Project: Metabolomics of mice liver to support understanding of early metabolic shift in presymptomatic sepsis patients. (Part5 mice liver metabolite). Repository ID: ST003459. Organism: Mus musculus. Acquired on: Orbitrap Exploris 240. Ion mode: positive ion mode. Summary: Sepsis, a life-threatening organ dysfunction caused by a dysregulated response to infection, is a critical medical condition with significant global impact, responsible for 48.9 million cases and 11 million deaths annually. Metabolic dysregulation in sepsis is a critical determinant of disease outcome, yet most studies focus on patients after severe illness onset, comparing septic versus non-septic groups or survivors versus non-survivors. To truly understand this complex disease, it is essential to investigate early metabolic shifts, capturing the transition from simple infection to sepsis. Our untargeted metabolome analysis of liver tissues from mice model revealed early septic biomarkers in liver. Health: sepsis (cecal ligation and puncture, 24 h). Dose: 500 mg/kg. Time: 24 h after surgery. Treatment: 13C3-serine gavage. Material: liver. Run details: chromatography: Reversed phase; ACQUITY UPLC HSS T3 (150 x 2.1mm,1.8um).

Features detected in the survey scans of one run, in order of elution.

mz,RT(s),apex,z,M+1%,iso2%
522.304,338,4.9e5,1,28,-
376.263,338,4.6e5,2,51,-
283.129,338,3.2e5,-,-,-
357.866,338,2.6e5,3,56,-
581.802,338,2.4e5,2,64,-
261.655,338,1.7e5,-,-,-
402.271,338,1.6e5,-,-,-
396.214,338,1.2e5,-,-,-
275.100,339,1.2e6,1,13,-
316.212,339,7.2e5,1,16,-
136.076,339,6.3e5,-,-,-
530.265,339,4.2e5,2,48,-
290.171,339,3.4e5,-,-,-
399.266,339,2.2e5,-,-,-
419.779,339,1.8e5,-,-,-
236.092,339,1.7e5,-,-,-
396.874,339,1.7e5,-,-,-
302.196,339,1.2e6,1,15,-
418.266,339,1.9e5,-,-,-
373.221,339,1.2e5,-,-,-
465.743,340,4.3e5,2,48,-
332.170,340,3.8e5,-,-,-
331.234,340,3.1e5,-,-,-
319.140,340,2.6e5,-,-,-
625.318,340,2.1e5,2,79,-
599.321,340,1.6e5,2,50,-
395.755,340,1.2e5,-,-,-
334.186,341,8.9e5,1,15,-
89.060,341,7.2e5,-,-,-
133.086,341,6.6e5,1,7,-
401.287,341,4.0e5,-,-,-
390.187,341,3.5e5,-,-,-
217.105,341,3.3e5,-,-,-
527.338,341,3.1e5,3,97,-
549.780,341,3.1e5,2,66,-
177.112,341,2.5e5,-,-,-
274.176,341,1.4e5,-,-,-
292.133,341,9.9e5,-,-,-
382.245,341,4.2e5,-,-,-
137.046,341,4.2e5,-,-,-
251.077,341,4.1e5,-,-,-
247.129,341,3.7e5,-,-,-
477.293,341,3.1e5,2,53,-
494.261,341,3.0e5,1,27,-
241.116,341,2.9e5,-,-,-
359.240,341,2.9e5,-,-,-
273.059,341,2.0e5,-,-,-
132.102,341,1.9e5,-,-,-
346.137,341,1.9e5,-,-,-
659.024,341,1.8e5,-,-,-
173.128,341,1.6e5,-,-,-
357.213,341,1.5e5,-,-,-
241.215,341,1.5e5,-,-,-
201.123,341,1.4e5,-,-,-
324.155,342,6.7e5,-,-,-
444.293,342,6.6e5,1,23,-
377.146,342,5.8e5,1,19,-
252.158,342,4.8e5,-,-,-
549.234,342,2.9e5,-,-,-
513.303,342,2.2e5,-,-,-
418.907,342,1.6e5,3,69,-
494.520,342,1.3e5,-,-,-
480.714,342,1.1e5,-,-,-
616.322,343,3.5e5,3,92,-
468.245,343,2.3e5,2,32,-
382.180,343,1.6e5,-,-,-
505.611,343,1.5e5,3,94,-
233.149,343,4.0e5,-,-,-
421.275,343,3.6e5,3,82,-
631.409,343,2.4e5,-,-,-
340.198,344,1.3e6,1,16,-
118.086,344,9.0e5,-,-,-
229.118,344,4.0e5,-,-,-
317.161,344,3.8e5,-,-,-
268.127,344,3.5e5,-,-,-
72.081,344,3.5e5,-,-,-
225.121,344,3.1e5,-,-,-
228.134,344,1.8e5,-,-,-
104.071,344,1.6e5,-,-,-
398.222,344,1.4e5,-,-,-
413.607,345,9.1e5,3,60,-
522.667,345,7.3e5,3,78,-
357.747,345,5.6e5,2,39,-
619.906,345,3.9e5,2,63,-
256.850,345,3.8e5,-,-,-
331.234,345,3.6e5,-,-,-
373.281,345,3.3e5,1,19,-
286.176,345,2.4e5,-,-,-
574.311,345,1.7e5,-,-,-
379.724,345,1.4e5,-,-,-
315.109,345,1.3e5,-,-,-
459.270,345,1.2e5,3,50,-
392.252,345,1.2e5,-,-,-
365.182,345,6.2e5,2,41,-
460.217,345,5.6e5,2,51,-
369.219,345,5.4e5,2,35,-
300.202,345,2.8e5,-,-,-
558.325,345,2.0e5,-,-,-
345.250,345,1.8e5,-,-,-
615.283,345,1.6e5,-,-,-
283.175,345,1.4e5,-,-,-
372.170,345,1.2e5,-,-,-
552.965,345,1.2e5,-,-,-
281.150,346,1.0e6,1,17,6
494.264,346,4.3e5,2,49,-
273.174,346,3.8e5,-,-,-
505.256,346,2.6e5,2,52,-
545.341,346,2.3e5,-,-,-
638.800,346,1.7e5,2,73,-
162.076,346,1.2e5,-,-,-
261.144,347,1.3e6,1,13,-
302.160,347,7.6e5,-,-,-
360.213,347,4.1e5,-,-,-
446.272,347,4.1e5,-,-,-
595.353,347,3.5e5,2,70,-
473.308,347,3.3e5,-,-,-
401.287,347,2.8e5,-,-,-
279.134,347,2.2e5,-,-,-
393.225,347,2.0e5,-,-,-
460.949,347,1.9e5,3,93,-
359.240,347,1.9e5,-,-,-
283.104,347,1.7e5,-,-,-
366.220,347,1.2e5,2,44,-
243.134,347,1.2e6,1,10,-
242.150,347,1.1e6,1,11,-
202.107,347,1.0e6,-,-,-
90.055,347,6.7e5,-,-,-
282.142,347,5.2e5,1,11,-
350.153,347,3.9e5,-,-,-
415.737,347,3.9e5,2,40,-
423.224,347,3.9e5,-,-,-
258.074,347,3.6e5,-,-,-
184.097,347,3.4e5,-,-,-
598.308,347,1.9e5,2,59,-
292.132,347,1.9e5,-,-,-
629.670,347,1.5e5,3,99,-
240.079,348,1.3e6,-,-,-
269.159,348,4.4e5,1,14,-
352.187,348,2.4e5,-,-,-
591.299,348,2.0e5,2,63,-
259.105,348,1.7e5,-,-,-
333.156,348,1.6e5,-,-,-
425.229,348,1.3e5,-,-,-
432.774,348,1.2e5,-,-,-
501.754,348,1.2e5,2,95,-
179.070,349,1.1e6,-,-,-
136.076,349,4.0e5,-,-,-
218.079,349,3.4e5,-,-,-
429.725,349,2.0e5,2,62,-
137.060,349,1.9e5,-,-,-
311.160,349,1.8e5,-,-,-
517.275,349,1.8e5,2,70,-
382.197,349,1.8e5,-,-,-
331.198,349,1.6e5,-,-,-
206.139,349,6.5e5,1,9,-
265.122,349,6.4e5,-,-,-
221.170,349,5.2e5,2,27,-
288.192,349,1.8e5,-,-,-
189.123,350,1.0e6,-,-,-
458.309,350,8.4e5,1,19,-
143.118,350,2.8e5,-,-,-
297.145,350,2.3e5,-,-,-
340.150,350,2.0e5,-,-,-
362.132,350,1.6e5,-,-,-
657.357,350,1.5e5,-,-,-
404.193,350,1.3e5,-,-,-
652.855,350,1.2e5,2,52,-
652.605,350,1.1e5,2,77,-
247.129,351,5.7e5,-,-,-
477.234,351,5.2e5,1,27,-
120.081,351,4.9e5,-,-,-
409.748,351,2.4e5,2,42,-
300.155,351,2.1e5,-,-,-
396.208,351,2.0e5,3,70,-
568.809,351,2.0e5,-,-,-
448.942,351,1.8e5,3,64,-
254.094,351,1.7e5,-,-,-
373.256,351,1.4e5,-,-,-
468.731,351,1.2e5,-,-,-
225.121,352,1.2e6,1,9,-
523.257,352,9.9e5,2,53,-
373.244,352,9.2e5,-,-,-
425.214,352,4.9e5,2,47,-
501.314,352,4.7e5,-,-,-
157.133,352,4.7e5,-,-,-
185.128,352,3.0e5,-,-,-
423.235,352,2.3e5,-,-,-
405.271,352,2.2e5,-,-,-
534.248,352,2.1e5,-,-,-
320.164,352,2.1e5,-,-,-
104.071,352,2.1e5,-,-,-
382.245,352,1.9e5,-,-,-
437.286,352,1.8e5,3,72,-
303.064,352,1.3e5,-,-,-
610.809,352,1.2e5,-,-,-
401.287,352,3.4e5,1,24,-
274.176,352,3.2e5,-,-,-
504.647,352,1.9e5,-,-,-
296.158,352,1.5e5,-,-,-
312.153,353,1.2e6,-,-,-
255.132,353,7.2e5,-,-,-
300.217,353,5.2e5,-,-,-
215.139,353,2.5e5,-,-,-
201.123,353,2.2e5,-,-,-
536.840,353,1.9e5,-,-,-
502.298,353,1.7e5,-,-,-
187.144,353,1.5e5,-,-,-
460.716,353,1.5e5,-,-,-
252.109,353,1.4e5,-,-,-
567.344,353,1.3e5,-,-,-
256.850,354,5.3e5,3,50,-
306.145,354,3.5e5,-,-,-
589.260,354,3.0e5,2,53,-
444.222,354,2.3e5,-,-,-
418.279,354,2.1e5,3,55,-
556.345,354,2.1e5,-,-,-
515.643,354,1.9e5,3,84,-
508.255,354,1.6e5,-,-,-
333.192,354,3.7e5,-,-,-
364.719,354,2.9e5,2,34,-
417.246,354,1.6e5,-,-,-
565.333,354,1.3e5,-,-,-
314.716,355,8.8e5,2,28,-
253.128,355,7.6e5,-,-,-
281.099,355,5.8e5,-,-,-
347.193,355,5.7e5,1,17,-
369.175,355,5.6e5,1,19,-
331.198,355,3.5e5,-,-,-
269.159,355,3.1e5,-,-,-
482.245,355,2.8e5,2,47,-
649.981,355,2.3e5,3,103,-
270.155,355,2.1e5,-,-,-
516.212,355,2.0e5,-,-,-
353.180,355,1.4e5,-,-,-
537.306,355,1.3e5,3,106,-
414.240,355,1.2e5,-,-,-
558.783,355,1.2e5,-,-,-
308.197,356,7.7e5,-,-,-
487.782,356,3.2e5,2,68,-
437.251,356,3.2e5,-,-,-
350.171,356,3.2e5,-,-,-
499.252,356,2.2e5,-,-,-
258.170,356,2.0e5,-,-,-
437.200,356,2.0e5,-,-,-
373.281,356,1.5e5,-,-,-
279.137,356,1.5e5,-,-,-
242.666,356,4.0e5,-,-,-
159.102,356,3.3e5,-,-,-
548.634,356,2.6e5,3,72,-
360.213,356,2.2e5,-,-,-
345.145,356,2.2e5,-,-,-
427.140,356,2.2e5,-,-,-
370.214,356,2.1e5,-,-,-
276.180,356,1.7e5,-,-,-
85.065,356,1.2e5,-,-,-
344.211,357,1.1e6,2,33,-
645.876,357,5.7e5,2,77,-
313.122,357,5.6e5,1,14,-
253.152,357,3.7e5,-,-,-
393.225,357,3.0e5,-,-,-
386.213,357,2.5e5,-,-,-
755.077,357,2.0e5,3,128,-
497.233,357,1.7e5,-,-,-
394.744,357,1.5e5,-,-,-
327.181,357,1.5e5,-,-,-
278.117,357,1.3e5,-,-,-
288.192,358,1.4e6,1,15,-
361.198,358,5.2e5,-,-,-
250.093,358,4.9e5,-,-,-
199.144,358,4.9e5,-,-,-
310.174,358,4.8e5,-,-,-
450.209,358,4.4e5,2,54,-
405.733,358,3.1e5,-,-,-
344.228,358,2.9e5,-,-,-
351.243,358,2.3e5,-,-,-
540.179,358,2.2e5,-,-,-
351.224,358,1.9e5,-,-,-
537.271,358,1.4e5,2,41,-
698.375,358,1.3e5,3,89,-
350.217,358,7.3e5,3,51,-
524.822,358,5.6e5,2,54,-
831.421,358,2.5e5,1,40,-
425.251,358,2.0e5,-,-,-
572.313,358,1.9e5,-,-,-
495.267,358,1.8e5,-,-,-
444.293,358,1.5e5,-,-,-
572.982,358,1.4e5,-,-,-
531.530,358,1.3e5,-,-,-
471.256,358,1.2e5,-,-,-
717.876,358,1.2e5,2,58,-
701.438,359,1.4e6,2,78,-
80.049,359,5.8e5,-,-,-
542.042,359,4.0e5,-,-,-
708.372,359,3.9e5,3,100,-
283.126,359,3.1e5,-,-,-
485.934,359,2.5e5,-,-,-
517.305,359,2.0e5,-,-,-
532.032,359,1.8e5,-,-,-
165.112,359,1.7e5,-,-,-
485.599,359,1.6e5,-,-,-
531.782,359,1.6e5,2,40,-
183.149,359,1.5e5,-,-,-
473.572,359,1.4e5,3,60,-
197.128,359,1.2e5,-,-,-
519.788,359,1.2e5,-,-,-
603.829,360,7.5e5,2,59,-
462.238,360,5.3e5,-,-,-
362.538,360,5.2e5,-,-,-
254.094,360,5.1e5,-,-,-
255.132,360,4.0e5,-,-,-
541.792,360,3.7e5,2,83,-
343.531,360,3.6e5,3,44,-
658.341,360,3.5e5,3,94,-
501.303,360,3.4e5,-,-,-
722.053,360,3.4e5,3,102,-
689.364,360,2.9e5,3,109,-
416.756,360,2.6e5,-,-,-
352.187,360,2.5e5,-,-,-
523.285,360,1.9e5,-,-,-
381.224,360,1.8e5,-,-,-
441.225,360,1.5e5,3,89,-
503.830,360,1.4e5,-,-,-
256.175,360,8.7e5,-,-,-
251.106,360,7.0e5,1,15,-
133.086,360,5.6e5,-,-,-
364.755,360,4.4e5,-,-,-
409.172,360,3.8e5,-,-,-
269.096,360,2.0e5,-,-,-
177.112,360,1.8e5,-,-,-
323.707,360,1.6e5,-,-,-
576.020,360,1.5e5,-,-,-
195.113,360,1.5e5,-,-,-
475.264,361,1.2e6,2,51,-
267.134,361,7.4e5,-,-,-
490.282,361,5.9e5,-,-,-
359.542,361,5.1e5,3,69,-
508.237,361,4.8e5,-,-,-
317.179,361,4.1e5,3,41,-
229.118,361,3.4e5,-,-,-
269.111,361,2.8e5,-,-,-
685.615,361,2.5e5,-,-,-
359.229,361,2.4e5,-,-,-
201.123,361,2.2e5,-,-,-
560.314,361,2.2e5,-,-,-
289.116,361,1.7e5,-,-,-
685.365,361,1.6e5,2,121,-
602.360,361,1.5e5,-,-,-
401.287,361,1.4e5,-,-,-
302.207,362,1.4e6,1,15,-
434.249,362,1.3e6,2,44,-
373.244,362,6.8e5,-,-,-
213.160,362,3.6e5,-,-,-
324.189,362,3.4e5,-,-,-
648.688,362,3.3e5,-,-,-
845.508,362,3.3e5,-,-,-
293.117,362,2.6e5,-,-,-
526.361,362,2.6e5,2,59,-
351.243,362,2.5e5,3,61,-
334.140,362,2.2e5,-,-,-
304.187,362,1.6e5,-,-,-
442.233,362,1.4e5,-,-,-
470.633,362,8.0e5,3,76,-
705.446,362,7.5e5,2,78,-
296.158,362,7.1e5,-,-,-
450.218,362,4.8e5,-,-,-
221.096,362,4.2e5,-,-,-
397.232,362,3.2e5,2,51,-
553.801,362,3.1e5,2,57,-
461.208,362,1.9e5,-,-,-
449.714,362,1.6e5,-,-,-
332.182,362,1.5e5,-,-,-
649.357,362,1.5e5,-,-,-
208.133,362,1.3e5,-,-,-
445.240,362,1.3e5,-,-,-
388.232,363,1.3e6,3,66,-
581.844,363,9.1e5,2,70,-
472.633,363,7.9e5,3,71,-
491.640,363,6.4e5,3,95,-
257.093,363,5.2e5,-,-,-
292.133,363,3.5e5,-,-,-
104.053,363,3.2e5,-,-,-
313.186,363,3.2e5,-,-,-
368.703,363,2.6e5,-,-,-
736.956,363,2.2e5,2,113,-
559.347,363,2.1e5,-,-,-
461.759,363,2.0e5,-,-,-
708.446,363,1.9e5,-,-,-
330.213,363,1.3e5,-,-,-
553.299,363,1.2e5,-,-,-
363.170,363,1.2e5,-,-,-
453.258,364,4.2e5,2,51,-
771.154,364,3.9e5,2,52,-
502.786,364,3.8e5,2,75,-
456.767,364,2.9e5,2,50,-
770.903,364,2.2e5,2,122,-
422.745,364,2.0e5,-,-,-
570.348,364,1.8e5,-,-,-
606.877,364,1.1e6,2,72,-
372.190,364,4.4e5,-,-,-
404.920,364,3.5e5,3,82,-
